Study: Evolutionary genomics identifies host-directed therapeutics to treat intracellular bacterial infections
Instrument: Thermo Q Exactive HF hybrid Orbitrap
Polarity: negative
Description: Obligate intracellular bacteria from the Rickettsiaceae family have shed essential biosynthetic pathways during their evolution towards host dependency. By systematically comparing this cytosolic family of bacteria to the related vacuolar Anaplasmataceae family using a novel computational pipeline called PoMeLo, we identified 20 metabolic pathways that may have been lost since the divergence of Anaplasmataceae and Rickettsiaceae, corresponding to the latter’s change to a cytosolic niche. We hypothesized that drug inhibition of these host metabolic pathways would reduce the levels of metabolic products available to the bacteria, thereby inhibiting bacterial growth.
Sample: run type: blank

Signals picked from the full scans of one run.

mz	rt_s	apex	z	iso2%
90.988	62	1.9e5	-	-
92.920	62	1.5e5	-	-
123.902	62	1.3e5	-	-
303.861	62	1.0e5	-	-
386.841	62	1.0e5	-	-
130.087	62	9.8e4	-	-
91.059	62	9.4e4	-	-
178.904	62	9.4e4	-	-
316.869	62	8.0e4	-	-
347.872	62	6.3e4	-	-
339.838	63	5.4e5	-	-
390.870	63	4.9e5	1	-
229.937	63	4.7e5	-	-
221.903	63	3.7e5	-	-
134.047	63	3.5e5	-	-
152.035	63	2.9e5	-	-
115.040	63	2.9e5	-	-
240.911	63	2.8e5	-	-
233.930	63	2.5e5	-	-
158.847	63	2.3e5	-	-
299.259	63	2.1e5	-	-
329.810	63	1.6e5	-	-
223.900	63	1.5e5	-	-
186.934	63	1.4e5	-	-
227.165	63	1.1e5	-	-
360.881	63	1.1e5	-	-
331.807	63	1.1e5	-	-
249.942	63	1.0e5	-	-
408.881	63	9.7e4	-	-
166.833	63	9.5e4	-	-
351.221	63	9.2e4	-	-
287.150	63	9.1e4	-	-
108.936	63	9.0e4	-	-
157.931	63	8.9e4	-	-
148.052	63	8.2e4	-	-
123.056	63	8.1e4	-	-
177.913	63	7.7e4	-	-
65.014	63	7.1e4	-	-
171.139	63	7.0e4	-	-
388.876	63	6.2e4	-	-
222.903	63	5.6e4	-	-
230.882	63	5.6e4	-	-
376.813	63	5.0e4	-	-
162.877	63	4.8e4	-	-
140.986	63	2.6e5	-	-
307.195	63	1.8e5	-	-
135.971	63	1.7e5	-	-
297.243	63	1.0e5	-	-
118.041	63	9.8e4	-	-
82.972	63	7.0e4	-	-
151.040	63	4.8e4	-	-
199.134	63	3.6e5	1	-
136.052	63	3.1e5	-	-
271.228	63	1.8e5	-	-
90.987	63	1.7e5	-	-
248.922	63	1.7e5	-	-
439.109	63	1.3e5	-	-
480.112	63	9.4e4	-	-
134.036	63	9.4e4	-	-
96.960	63	8.9e4	-	-
73.295	63	6.9e4	-	-
91.000	63	5.9e4	-	-
73.296	63	5.1e4	-	-
199.805	64	5.9e5	-	-
109.041	64	5.5e5	-	-
257.819	64	5.2e5	-	-
122.036	64	4.5e5	-	-
253.145	64	3.5e5	-	-
95.025	64	2.7e5	-	-
183.004	64	2.0e5	-	-
259.816	64	1.9e5	-	-
227.129	64	1.8e5	-	-
207.837	64	1.4e5	-	-
205.840	64	1.4e5	-	-
99.926	64	9.1e4	-	-
80.025	64	7.0e4	-	-
195.139	64	6.8e4	-	-
137.036	64	6.7e4	-	-
387.026	64	6.3e4	-	-
253.011	64	5.0e4	-	-
256.822	64	4.8e4	-	-
323.190	64	3.3e5	-	-
106.041	64	2.9e5	-	-
239.129	64	1.9e5	-	-
144.045	64	7.2e4	-	-
114.020	64	7.1e4	-	-
249.150	64	6.4e4	-	-
201.802	65	1.4e5	-	-
185.046	65	1.2e5	-	-
355.020	65	1.1e5	-	-
409.263	65	8.7e4	-	-
277.145	65	8.2e4	-	-
241.144	65	7.8e4	-	-
127.040	65	6.7e4	-	-
411.078	65	5.8e5	1	-
255.822	65	5.3e5	-	-
130.992	65	3.3e5	-	-
66.289	65	3.1e5	-	-
575.329	65	2.6e5	-	-
291.007	65	2.0e5	-	-
